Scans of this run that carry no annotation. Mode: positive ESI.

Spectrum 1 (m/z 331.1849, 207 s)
113.0592 14.9; 131.1669 9.1; 143.0542 9.3; 143.0828 14.9; 161.0956 9.6; 167.0711 9.0; 169.1018 16.5; 207.1330 9.3; 211.1105 9.0; 215.1426 15.0; 237.1410 8.5; 243.1458 9.0; 255.1899 9.3; 257.1536 9.0; 265.1216 9.1; 268.1205 11.7; 269.2010 12.2; 287.2008 9.9; 313.1787 9.9; 326.1294 8.8; 329.1726 42.9; 331.1898 100.0

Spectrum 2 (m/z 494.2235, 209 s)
95.0461 5.8; 121.9989 5.1; 122.0407 5.0; 133.9834 5.1; 139.1113 5.2; 140.0707 6.0; 163.0060 5.9; 163.1077 5.3; 173.0928 5.6; 177.0216 5.3; 189.0890 5.1; 214.0648 5.4; 259.1349 5.7; 311.2721 5.2; 324.6649 5.2; 359.2117 5.8; 389.1188 5.6; 418.2329 5.0; 426.6596 5.4; 463.2692 5.1; 492.2241 8.3; 494.2271 100.0

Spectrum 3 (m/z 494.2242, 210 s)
111.1124 4.5; 149.0990 4.7; 163.0366 4.2; 205.0447 4.2; 278.2135 6.3; 285.1475 5.5; 322.2168 5.0; 323.0569 4.2; 332.1598 4.2; 337.2647 4.2; 340.1547 4.4; 356.1855 4.4; 374.1854 5.8; 374.9866 4.5; 375.9376 4.8; 389.9557 5.2; 413.2683 5.9; 418.1436 4.5; 447.1720 4.3; 454.1857 4.4; 462.1820 4.7; 494.2268 100.0

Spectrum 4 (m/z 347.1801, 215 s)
113.0611 10.0; 131.0833 11.4; 155.0650 10.0; 173.0898 9.8; 176.0930 11.8; 187.0719 29.5; 207.0977 27.1; 207.1213 9.8; 220.1521 10.6; 221.1140 11.0; 237.1253 10.8; 243.1362 14.7; 245.1513 14.5; 262.1107 12.8; 271.1645 14.3; 301.1393 28.5; 302.1809 12.4; 307.2602 16.1; 308.7901 10.2; 315.2057 10.4; 345.2039 11.6; 347.1830 100.0

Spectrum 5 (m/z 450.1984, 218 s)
123.1158 1.3; 137.0157 1.4; 153.0468 1.3; 166.0077 1.4; 173.0794 2.2; 181.1228 1.3; 225.1771 1.3; 237.0764 1.4; 238.0058 1.4; 256.0934 1.6; 264.9011 1.4; 266.2211 1.4; 271.0896 1.5; 273.8643 1.4; 285.1829 1.3; 300.0571 1.3; 331.0464 1.5; 337.1507 1.4; 355.8130 1.3; 368.2333 1.4; 447.2400 2.2; 450.2014 100.0

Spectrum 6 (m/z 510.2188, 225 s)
218.0586 2.5; 232.0618 2.9; 240.0390 2.3; 251.0334 2.3; 260.0875 4.6; 295.0594 4.2; 298.0533 2.1; 314.0959 2.4; 324.0634 3.0; 327.0433 1.9; 336.0601 5.4; 337.0636 2.0; 338.0584 5.2; 460.1839 6.1; 463.1855 2.0; 464.2061 1.9; 480.1958 2.4; 492.2114 12.1; 493.2168 2.1; 494.2126 3.4; 508.1922 3.1; 510.2233 100.0

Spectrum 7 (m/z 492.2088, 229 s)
141.9637 7.9; 143.1502 8.9; 164.0723 11.0; 179.1470 13.5; 183.0231 7.5; 202.0436 11.4; 203.0203 15.5; 208.7661 7.8; 218.0611 8.9; 220.0541 15.4; 220.9327 7.1; 312.0944 8.3; 313.1040 31.5; 314.0985 72.4; 315.1027 9.5; 330.0850 10.5; 344.1042 7.9; 355.1941 7.2; 413.2639 16.3; 456.2361 8.5; 472.2391 10.2; 492.2141 100.0

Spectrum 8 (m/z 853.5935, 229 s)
208.9674 7.4; 297.0689 6.4; 313.1742 7.3; 320.9671 6.1; 368.7532 6.1; 371.2148 6.3; 379.2530 7.4; 383.1621 6.6; 397.2798 6.8; 437.1926 24.3; 438.1975 14.8; 478.1221 7.0; 481.2693 6.8; 493.2170 9.2; 511.3137 8.2; 515.1372 6.6; 569.2111 7.7; 639.1478 6.6; 655.3657 6.3; 794.5884 6.7; 851.4653 6.4; 853.5996 100.0

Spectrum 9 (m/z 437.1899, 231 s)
95.0837 11.7; 175.1041 8.8; 179.1487 8.9; 184.1081 10.5; 201.1190 8.2; 213.1104 7.9; 258.9872 8.2; 278.1893 8.9; 291.1944 14.2; 359.2338 8.5; 360.2341 8.2; 368.2387 8.9; 387.2588 11.4; 387.7591 13.4; 396.2711 19.4; 405.2759 22.5; 406.2897 14.0; 419.2912 8.5; 426.2765 20.3; 435.1957 10.4; 435.2828 30.1; 437.1905 100.0

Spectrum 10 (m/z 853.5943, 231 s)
148.0434 2.4; 305.2229 3.9; 317.1701 2.5; 328.1161 2.5; 366.2729 2.9; 435.2859 2.7; 437.1931 37.9; 438.1977 16.0; 439.1976 5.3; 492.2155 2.7; 508.1455 2.6; 510.2260 3.0; 511.2271 5.6; 515.1684 2.7; 554.4265 2.5; 723.4833 2.5; 793.5836 7.2; 794.5792 6.0; 850.2861 3.2; 851.4135 4.8; 851.5810 2.5; 853.5987 100.0

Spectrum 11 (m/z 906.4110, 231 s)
177.1273 6.8; 312.0901 7.6; 376.2162 7.0; 419.2749 7.4; 436.1666 6.7; 437.1926 42.6; 438.1961 22.5; 470.2427 6.4; 476.2088 6.7; 477.8650 6.8; 478.4873 8.0; 492.2110 100.0; 493.2076 29.5; 494.2142 39.4; 495.2281 16.4; 496.2243 10.2; 512.2228 8.6; 577.3688 7.6; 692.8459 7.0; 743.3773 7.4; 853.6031 8.1; 903.6810 7.6

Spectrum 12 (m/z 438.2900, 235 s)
151.1497 4.8; 188.0941 4.6; 387.2688 7.5; 387.7595 5.9; 388.2711 4.6; 389.2701 4.5; 396.2708 22.6; 396.7722 11.2; 397.2699 7.6; 405.2767 16.9; 405.7762 16.5; 406.2806 5.0; 417.2831 4.4; 419.2925 4.4; 426.2841 13.8; 426.7829 13.3; 427.2832 4.9; 435.2878 100.0; 435.7891 92.7; 436.2892 35.5; 436.7873 11.7; 438.2951 46.9

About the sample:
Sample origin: Cyanobacteria
Mass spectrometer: maXis
Preparation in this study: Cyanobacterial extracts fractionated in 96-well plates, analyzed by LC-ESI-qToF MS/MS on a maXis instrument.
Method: LC-ESI-qToF MS/MS, maXis
Title: Cyanobacteria
